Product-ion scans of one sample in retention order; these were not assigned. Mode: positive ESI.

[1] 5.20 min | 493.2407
119.0834,69 | 141.1239,61 | 147.0775,61 | 192.0974,56 | 217.0796,61 | 287.1779,56 | 345.1581,82 | 372.2225,53 | 373.1864,56 | 374.2094,79 | 405.1675,63 | 422.1489,65 | 426.1505,71 | 430.7091,52 | 433.2084,52 | 444.1601,100 | 462.1743,63 | 479.3133,58

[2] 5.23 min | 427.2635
135.0802,4 | 155.0090,8 | 198.0511,7 | 254.2474,7 | 285.2422,100 | 286.2461,18 | 357.1492,4 | 365.2139,6 | 408.2518,8 | 427.2652,10

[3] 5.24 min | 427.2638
198.0510,4 | 254.2460,15 | 255.2531,5 | 285.2428,100 | 286.2427,22 | 344.1380,4 | 365.1891,4 | 365.2178,9 | 408.2479,16 | 409.2591,6 | 425.2555,7 | 427.2629,10

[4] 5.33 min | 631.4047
121.1005,6 | 147.1166,5 | 199.1421,5 | 255.2105,18 | 273.2224,21 | 301.2149,17 | 319.2266,100 | 320.2296,22

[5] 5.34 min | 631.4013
255.2112,5 | 273.2225,17 | 301.2138,11 | 319.2264,100 | 320.2319,20

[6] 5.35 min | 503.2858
89.0571,11 | 151.0846,10 | 176.1485,10 | 187.1505,12 | 247.1694,19 | 251.1031,10 | 262.1718,10 | 351.2340,9 | 353.2040,9 | 363.2629,11 | 405.3014,13 | 423.3445,13 | 428.2259,9 | 457.2859,18 | 458.2786,10 | 481.1601,9 | 501.2894,14 | 503.2831,100

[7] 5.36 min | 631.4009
89.0583,5 | 121.1004,5 | 157.1013,4 | 185.1348,4 | 255.2086,19 | 273.2208,29 | 276.1826,4 | 283.1993,7 | 301.2169,7 | 319.2266,100 | 320.2277,22 | 321.2290,4 | 337.2422,10

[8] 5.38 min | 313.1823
91.0532,86 | 105.0353,20 | 113.0585,24 | 131.0553,14 | 148.9509,14 | 149.0611,27 | 161.0104,14 | 168.9916,18 | 171.0110,32 | 189.1651,15 | 203.1063,13 | 220.0635,16 | 259.2003,15 | 271.1509,18 | 293.2127,14 | 295.1789,16 | 295.2312,14 | 313.1798,100

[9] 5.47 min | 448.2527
91.0539,11 | 116.0680,8 | 132.0112,16 | 145.0461,8 | 171.1152,12 | 225.1322,9 | 287.2163,10 | 311.2633,12 | 383.0952,10 | 402.2433,11 | 404.1223,8 | 419.1738,17 | 421.1359,9 | 426.1324,17 | 437.1829,20 | 443.1992,18 | 444.1834,14 | 448.2498,100

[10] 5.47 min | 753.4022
147.1211,15 | 148.1004,12 | 177.0312,10 | 207.0562,10 | 243.1006,10 | 275.2076,10 | 285.9951,15 | 292.2311,11 | 318.7171,10 | 440.2678,17 | 442.6844,13 | 497.2480,10 | 725.2996,10 | 725.4255,10 | 741.7139,10 | 751.3821,24 | 751.4821,34 | 753.4052,100

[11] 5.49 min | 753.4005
131.0849,8 | 136.1180,7 | 299.2552,10 | 357.1469,8 | 371.1812,10 | 403.1898,7 | 411.3112,7 | 441.2054,7 | 473.2239,8 | 679.4632,13 | 680.4838,8 | 689.4221,7 | 717.3713,9 | 726.7162,7 | 736.3973,10 | 751.3575,8 | 751.4936,18 | 753.4028,100

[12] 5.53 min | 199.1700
101.0566,13 | 118.0770,17 | 148.9732,11 | 155.1428,17 | 199.1671,100

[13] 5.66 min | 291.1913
120.0893,5 | 149.1294,5 | 161.0976,7 | 168.1007,5 | 219.1391,6 | 233.1545,35 | 249.1861,100 | 250.1874,18 | 264.2200,7 | 275.2166,5 | 289.1744,7

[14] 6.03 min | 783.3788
119.0841,12 | 133.0838,26 | 134.1102,12 | 205.1588,13 | 481.2948,11 | 483.2666,15 | 603.3160,17 | 661.3553,19 | 721.3865,18 | 723.3638,28 | 724.3582,20 | 779.3779,17 | 779.4741,11 | 780.3782,22 | 781.3098,15 | 781.3995,92 | 781.4963,15 | 783.3824,100

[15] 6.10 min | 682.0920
85.1022,22 | 89.0596,100 | 133.0867,65 | 144.0766,33 | 177.1113,44 | 210.1182,18 | 247.2055,28 | 276.1589,15 | 291.2331,36 | 407.2075,22 | 451.2320,19 | 495.2506,16 | 674.7610,23 | 675.0966,22 | 679.4413,20 | 680.1000,57 | 680.4320,61 | 682.0828,93

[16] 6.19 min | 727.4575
87.0428,9 | 89.0596,34 | 121.0644,6 | 131.0702,7 | 133.0852,53 | 155.0987,7 | 177.1115,30 | 221.1382,19 | 227.2003,94 | 228.2043,12 | 243.1522,10 | 247.2061,12 | 265.1635,13 | 291.2308,16 | 716.4456,10 | 716.9428,8 | 724.9615,100 | 725.4604,73

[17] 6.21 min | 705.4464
89.0598,16 | 133.0854,14 | 177.1120,10 | 221.1386,6 | 227.2004,100 | 228.2041,18 | 291.2314,5 | 507.2774,4 | 685.4724,8 | 702.4997,36 | 702.9458,23 | 703.4489,15 | 703.5043,18

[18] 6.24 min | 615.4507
89.0601,8 | 133.0857,9 | 177.1117,5 | 227.2005,100 | 228.2041,15 | 597.4205,17 | 598.4243,5 | 615.4496,18

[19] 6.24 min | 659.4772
89.0599,8 | 133.0857,11 | 177.1117,5 | 227.2006,100 | 228.2039,16 | 641.4470,8 | 659.4786,15

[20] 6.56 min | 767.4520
121.0606,5 | 173.1348,5 | 191.1063,5 | 199.1687,5 | 465.2437,5 | 526.3265,6 | 573.3278,6 | 585.3478,8 | 645.3576,13 | 705.3738,5 | 706.3895,7 | 749.4521,8 | 763.4963,6 | 763.9573,11 | 764.5016,6 | 765.3948,30 | 765.5329,6 | 767.4493,100

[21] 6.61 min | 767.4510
133.0871,4 | 309.1865,3 | 407.2315,3 | 503.2815,5 | 525.3191,3 | 541.2946,3 | 581.2983,3 | 585.3361,4 | 705.3794,6 | 731.4484,3 | 749.4357,5 | 750.4514,4 | 763.4781,3 | 763.9670,5 | 764.4937,3 | 765.3973,22 | 765.4943,4 | 767.4529,100

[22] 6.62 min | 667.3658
159.1194,5 | 253.2162,7 | 325.2759,7 | 367.2625,4 | 418.2450,5 | 425.3036,5 | 427.2835,10 | 487.3094,13 | 545.3367,7 | 547.3217,18 | 548.3273,4 | 605.3713,5 | 607.3530,22 | 608.3600,7 | 664.3799,10 | 664.4638,5 | 665.3907,25 | 667.3687,100

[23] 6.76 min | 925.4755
187.1467,8 | 565.3531,14 | 625.3694,9 | 683.4124,8 | 685.3902,11 | 743.4368,7 | 745.4206,9 | 746.4171,9 | 803.4460,11 | 805.4263,15 | 865.4606,13 | 866.4575,9 | 921.4825,15 | 922.0092,22 | 922.4843,16 | 922.5816,8 | 923.5011,48 | 925.4820,100

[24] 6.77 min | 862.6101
89.0601,10 | 133.0848,5 | 255.2318,100 | 256.2368,11 | 859.5267,5 | 860.5890,4 | 862.6092,22

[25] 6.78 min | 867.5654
89.0597,2 | 133.0870,2 | 175.0965,1 | 177.1121,1 | 247.2043,2 | 255.2310,7 | 256.2373,3 | 551.3067,1 | 745.4205,1 | 863.5302,1 | 863.6174,5 | 864.5164,1 | 864.6210,4 | 865.4912,1 | 865.6205,1 | 865.9844,1 | 866.0386,1 | 867.5642,100

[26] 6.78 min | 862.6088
89.0599,11 | 103.0388,4 | 133.0857,17 | 177.1083,5 | 255.2317,100 | 256.2357,18 | 862.6086,38

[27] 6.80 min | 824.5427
133.0924,2 | 135.1173,1 | 177.1059,1 | 199.1673,2 | 243.1928,1 | 255.2325,4 | 256.2382,3 | 257.2351,1 | 595.3365,2 | 764.4034,1 | 820.5903,2 | 821.4156,1 | 821.5687,2 | 821.6154,1 | 822.4947,2 | 824.5427,100

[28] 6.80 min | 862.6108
89.0610,8 | 133.0870,18 | 255.2319,100 | 256.2367,20 | 859.4985,5 | 862.6152,30

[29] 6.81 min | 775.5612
89.0592,4 | 133.0854,7 | 255.2326,100 | 256.2340,20 | 775.5583,13

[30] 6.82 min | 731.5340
89.0595,6 | 133.0854,8 | 255.2323,100 | 256.2342,19 | 713.5046,11 | 731.5368,26

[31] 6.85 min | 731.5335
89.0597,5 | 133.0869,10 | 255.2314,100 | 256.2347,23 | 713.5042,7 | 731.5322,18

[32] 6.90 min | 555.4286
255.2320,100 | 256.2344,17 | 537.3989,15 | 538.4028,6 | 552.2714,4 | 555.4291,7

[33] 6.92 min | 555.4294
255.2317,100 | 256.2349,17 | 537.3995,12 | 538.4028,4 | 555.4324,5

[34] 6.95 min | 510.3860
133.0862,4 | 135.1174,5 | 142.0262,70 | 147.1154,5 | 255.2317,100 | 256.2341,15 | 369.3497,40 | 370.3546,12 | 493.3749,7 | 494.3788,4

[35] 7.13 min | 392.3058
89.0644,11 | 95.0874,5 | 151.0800,8 | 155.1578,7 | 197.0518,5 | 227.2016,100 | 228.2112,7 | 229.2064,5 | 238.0892,11 | 248.9720,4 | 253.0763,6 | 285.0148,5 | 287.2692,6

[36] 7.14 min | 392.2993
85.1009,5 | 111.0791,8 | 131.0688,8 | 133.0871,6 | 138.1071,6 | 173.1302,7 | 205.1910,5 | 227.1984,100 | 228.2006,11 | 251.2024,7 | 259.2356,5 | 314.2027,7 | 373.3049,6 | 375.2607,5

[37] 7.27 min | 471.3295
84.0904,5 | 115.0729,5 | 125.1005,5 | 133.0898,12 | 177.1285,5 | 188.1543,5 | 199.1223,6 | 205.1035,7 | 265.1617,7 | 307.2584,9 | 351.2103,5 | 371.2351,6 | 438.3385,6 | 453.3409,5 | 457.3530,6 | 469.3088,13 | 469.4220,5 | 471.3245,100

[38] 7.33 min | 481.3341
80.0570,6 | 89.0589,16 | 91.0733,4 | 131.0508,5 | 133.0867,22 | 177.1110,21 | 179.0675,6 | 196.0699,4 | 222.1381,5 | 239.2320,7 | 267.0862,6 | 283.2628,100 | 284.2752,7 | 322.2374,5 | 393.3061,5 | 451.1973,4 | 479.3367,59 | 479.4027,5

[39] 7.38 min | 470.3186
87.0798,18 | 109.1027,17 | 147.0639,15 | 147.0874,17 | 172.1427,16 | 200.0890,19 | 210.1150,15 | 224.1702,15 | 229.1242,15 | 252.0831,14 | 283.2639,100 | 303.1323,14 | 322.3215,22 | 369.2197,18 | 409.3292,16 | 427.3271,16 | 467.3118,27 | 470.3192,38

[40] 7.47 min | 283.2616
121.0915,7 | 129.9348,7 | 151.1117,8 | 153.0878,6 | 153.1282,6 | 186.1910,6 | 214.2595,5 | 231.0691,9 | 243.2858,6 | 248.2473,8 | 250.1261,8 | 254.1406,8 | 266.2478,5 | 281.2888,4 | 283.2648,100

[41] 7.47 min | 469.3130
137.1319,2 | 146.0941,2 | 175.1310,2 | 223.0979,2 | 228.2012,2 | 248.1029,3 | 257.2064,2 | 293.1144,2 | 309.2844,4 | 313.2692,2 | 341.2082,2 | 345.2746,2 | 407.3144,2 | 411.3098,2 | 459.2842,2 | 466.5324,4 | 467.2995,3 | 469.3149,100

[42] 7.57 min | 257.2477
81.0685,5 | 82.0719,3 | 85.1022,11 | 87.0101,6 | 87.0820,4 | 89.0614,10 | 97.0640,6 | 101.0575,5 | 103.0771,9 | 109.1001,3 | 121.1006,7 | 125.0944,11 | 167.1421,5 | 171.1695,5 | 173.1289,4 | 206.1817,5 | 216.1435,6 | 257.2448,100

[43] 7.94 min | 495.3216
81.0727,13 | 89.0591,36 | 98.9857,15 | 124.0814,11 | 133.0838,23 | 134.0847,12 | 139.1090,11 | 155.0059,10 | 159.1083,12 | 163.1163,12 | 311.2945,54 | 312.2900,24 | 313.2754,12 | 317.3196,16 | 325.3640,11 | 371.2266,13 | 493.3516,11 | 495.3221,100

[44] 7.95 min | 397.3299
95.0869,10 | 107.0895,6 | 124.0860,10 | 147.1182,11 | 191.1689,6 | 193.0332,8 | 195.2101,7 | 196.0297,9 | 275.2360,8 | 300.0465,5 | 309.3046,7 | 320.6863,7 | 353.2681,7 | 356.9667,6 | 357.1044,9 | 395.2597,5 | 395.3094,5 | 397.3311,100

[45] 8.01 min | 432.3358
98.9828,7 | 120.0856,5 | 138.0533,11 | 151.0768,8 | 152.0783,5 | 166.0498,34 | 167.0544,7 | 311.2942,100 | 312.2982,25 | 313.3024,12

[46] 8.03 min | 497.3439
81.0290,1 | 98.9829,2 | 117.0571,2 | 144.1056,2 | 161.0946,1 | 209.1757,2 | 223.2080,1 | 301.1682,1 | 313.2997,1 | 317.3205,2 | 366.7837,1 | 391.8598,1 | 439.3388,2 | 441.3759,1 | 479.3334,2 | 487.3220,1 | 494.5605,1 | 497.3450,100

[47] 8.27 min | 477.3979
81.0294,7 | 90.0644,10 | 98.9880,14 | 123.0780,8 | 139.0769,13 | 147.1162,8 | 152.0766,7 | 177.1119,10 | 203.1008,7 | 221.1445,7 | 280.3330,8 | 311.2950,18 | 312.2995,16 | 347.7699,8 | 445.3571,14 | 462.3790,7 | 475.2985,10 | 477.3957,100

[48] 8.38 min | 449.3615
95.0839,11 | 97.0996,12 | 127.0416,16 | 139.0668,10 | 149.0988,17 | 167.0716,26 | 180.1097,18 | 191.1039,12 | 193.1227,12 | 195.1299,10 | 267.1777,15 | 301.2980,10 | 319.3016,13 | 389.3359,11 | 403.3588,19 | 431.3534,28 | 432.3752,14 | 449.3656,100

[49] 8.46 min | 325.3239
84.0813,5 | 232.8838,4 | 284.2947,100 | 285.2998,25

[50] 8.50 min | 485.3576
102.0546,8 | 144.1022,8 | 151.1432,7 | 154.1317,13 | 255.1907,10 | 265.2224,8 | 293.2823,12 | 311.2613,9 | 311.2932,20 | 313.2697,7 | 314.2830,8 | 362.2986,9 | 363.3226,8 | 427.9897,10 | 454.2798,8 | 483.3521,14 | 483.3872,18 | 485.3639,100

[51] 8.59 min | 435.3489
98.9837,100 | 153.0513,6 | 267.1620,9 | 309.2099,5 | 417.3354,4 | 433.3052,10 | 433.3690,4

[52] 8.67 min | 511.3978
142.0244,2 | 256.2637,2 | 256.3006,2 | 283.2673,2 | 321.3180,2 | 328.6763,2 | 341.3248,2 | 370.2696,2 | 380.3303,1 | 393.2646,2 | 495.3490,2 | 508.5114,2 | 508.5487,11 | 509.2317,4 | 509.3662,1 | 509.4426,1 | 509.5487,2 | 511.3998,100

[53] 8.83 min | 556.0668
83.0866,6 | 117.0933,7 | 124.0905,11 | 133.0815,6 | 136.1247,4 | 159.0726,5 | 163.1399,6 | 165.0907,6 | 175.1361,9 | 179.1395,4 | 212.8902,5 | 244.1706,5 | 264.2697,5 | 266.2751,5 | 283.1769,5 | 373.3855,6 | 553.4078,100 | 554.4121,42

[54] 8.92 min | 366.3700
83.0851,100 | 86.0569,47 | 87.0444,59 | 129.1217,51 | 131.0860,94 | 142.1295,73 | 149.1329,49 | 160.1247,53 | 173.0866,41 | 185.1316,33 | 268.2207,51 | 345.3493,39 | 349.3506,57 | 364.2140,57

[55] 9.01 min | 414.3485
82.0729,6 | 111.1127,8 | 123.0810,8 | 133.1067,6 | 150.0678,13 | 151.0754,100 | 152.0912,6 | 153.0512,6 | 161.0987,6 | 173.0976,10 | 175.0729,6 | 191.1098,20 | 267.2193,6 | 355.3461,10 | 395.3721,9 | 412.3332,7 | 412.3688,12 | 414.3440,73

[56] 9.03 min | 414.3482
113.1356,4 | 121.0628,4 | 123.0811,9 | 150.0653,10 | 151.0750,63 | 152.0780,6 | 153.0541,5 | 165.0923,7 | 177.0961,4 | 191.1061,10 | 205.1201,9 | 206.1285,6 | 277.2895,4 | 385.9026,3 | 395.3562,4 | 396.4119,4 | 412.3768,5 | 414.3480,100

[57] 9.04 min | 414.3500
150.0662,13 | 151.0751,100 | 152.0810,13 | 153.0507,8 | 163.0157,5 | 165.0921,10 | 177.0919,7 | 191.1077,21 | 192.1066,5 | 219.1344,6 | 414.3503,100

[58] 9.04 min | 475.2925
98.9845,100 | 116.9917,7 | 175.0170,4 | 267.1684,15 | 267.1994,4 | 268.1727,4 | 307.1065,6 | 435.3632,13 | 473.2605,5 | 473.3127,10

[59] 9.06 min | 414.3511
83.0864,6 | 120.0985,6 | 123.0828,6 | 150.0683,19 | 151.0748,82 | 163.0760,7 | 164.0852,9 | 165.0915,18 | 175.1453,8 | 177.0944,11 | 179.1101,8 | 191.1082,30 | 207.0949,11 | 275.2253,10 | 276.2127,6 | 397.3441,11 | 412.3759,11 | 414.3498,100

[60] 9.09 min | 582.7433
105.0717,30 | 117.0945,47 | 119.9657,36 | 175.1394,50 | 204.1510,31 | 227.2004,46 | 229.9755,32 | 235.1051,32 | 244.1707,71 | 273.1930,41 | 280.2640,39 | 282.2761,42 | 324.2881,39 | 331.2283,41 | 558.0075,31 | 579.4963,32 | 580.3840,88 | 580.8858,100

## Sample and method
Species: Homo sapiens
Instrument: maXis
Study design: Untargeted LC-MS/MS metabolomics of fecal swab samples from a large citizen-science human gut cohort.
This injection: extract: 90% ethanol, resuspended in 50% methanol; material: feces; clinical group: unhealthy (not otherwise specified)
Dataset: AmericanGut3K dataset
Repository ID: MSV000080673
